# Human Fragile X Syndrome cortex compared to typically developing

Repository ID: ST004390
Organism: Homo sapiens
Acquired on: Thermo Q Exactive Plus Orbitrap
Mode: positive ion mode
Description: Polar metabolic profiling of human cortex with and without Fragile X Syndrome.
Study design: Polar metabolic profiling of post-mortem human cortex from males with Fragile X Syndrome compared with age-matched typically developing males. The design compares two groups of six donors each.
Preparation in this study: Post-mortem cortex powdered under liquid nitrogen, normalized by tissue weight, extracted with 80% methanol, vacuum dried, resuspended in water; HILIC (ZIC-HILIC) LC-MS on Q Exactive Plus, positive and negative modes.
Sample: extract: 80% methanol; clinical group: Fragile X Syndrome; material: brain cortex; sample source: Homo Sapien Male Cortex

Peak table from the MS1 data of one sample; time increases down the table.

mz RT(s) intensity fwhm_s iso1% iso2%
330.137 124 2.4e5 13 - -
312.126 124 2.2e5 26 - -
281.095 124 2.1e5 6 - -
199.108 124 1.9e5 9 - -
191.107 124 1.8e5 17 - -
209.117 124 1.7e5 17 - -
363.216 124 1.6e5 13 - -
333.206 124 1.5e5 10 - -
276.126 124 1.4e5 14 - -
388.179 124 1.3e5 6 - -
351.216 124 1.3e5 24 - -
372.184 124 1.2e5 6 - -
304.167 124 1.2e5 9 - -
167.107 124 1.2e5 32 - -
386.163 124 1.1e5 7 - -
247.133 124 1.1e5 20 - -
225.112 124 1.0e5 13 - -
281.138 124 9.2e4 6 - -
344.152 124 8.6e4 7 - -
446.259 125 6.1e5 6 - -
594.582 125 5.7e5 6 40 -
121.029 125 5.7e5 9 - -
192.102 125 5.4e5 6 - -
256.175 125 5.2e5 6 - -
369.351 125 5.1e5 6 30 -
204.069 125 4.6e5 7 - -
948.329 125 4.4e5 7 - -
200.074 125 4.3e5 6 - -
198.149 125 4.3e5 6 - -
275.106 125 4.2e5 6 - -
176.074 125 3.7e5 7 - -
133.086 125 3.5e5 16 - -
220.060 125 3.4e5 7 - -
138.055 125 3.3e5 16 - -
216.159 125 2.7e5 6 - -
583.198 125 2.6e5 7 - -
89.060 125 2.6e5 48 - -
273.090 125 2.4e5 4 - -
756.634 125 2.4e5 9 - -
256.081 125 2.4e5 10 - -
